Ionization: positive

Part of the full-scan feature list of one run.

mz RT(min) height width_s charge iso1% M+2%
128.952 5.14 4.6e1 24 - - -
318.021 5.14 2.3e1 4 - - -
186.956 5.16 2.7e1 3 - - -
793.189 5.17 5.4e1 3 - - -
799.160 5.18 6.4e1 4 - - -
588.320 5.18 6.4e1 3 - - -
655.187 5.18 4.1e1 4 - - -
610.302 5.18 2.9e1 3 - - -
639.189 5.18 7.6e1 4 - - -
607.169 5.19 5.2e1 3 - - -
433.114 5.20 8.1e1 3 - - -
503.184 5.20 6.4e1 2 - - -
451.144 5.21 2.5e1 3 - - -
339.108 5.21 2.1e1 4 - - -
351.071 5.23 3.3e1 3 - - -
777.241 5.23 2.0e1 3 - - -
123.043 5.23 3.3e1 3 - - -
550.235 5.23 2.7e1 4 - - -
105.033 5.24 4.4e1 3 - - -
401.159 5.25 3.3e1 5 - - -
858.154 5.25 2.0e1 4 - - -
891.181 5.26 5.3e1 4 - - -
130.969 5.26 4.3e1 5 - - -
163.039 5.27 2.5e1 2 - - -
857.184 5.27 2.0e1 3 - - -
830.183 5.29 4.7e1 6 - - -
1499.378 5.29 3.8e1 3 - - -
590.075 5.29 2.6e1 5 - - -
1007.248 5.29 7.4e1 4 - - -
1530.285 5.29 5.5e1 4 1 136 70
771.229 5.30 6.3e1 5 - - -
525.118 5.30 5.7e1 3 - - -
1017.247 5.30 4.7e1 3 - - -
469.039 5.30 3.6e1 8 - - -
731.255 5.30 2.7e1 4 - - -
898.111 5.30 2.5e1 3 - - -
509.136 5.30 2.4e1 6 - - -
633.076 5.30 2.1e1 5 - - -
588.077 5.31 7.9e1 5 1 33 -
1041.183 5.31 4.0e1 3 - - -
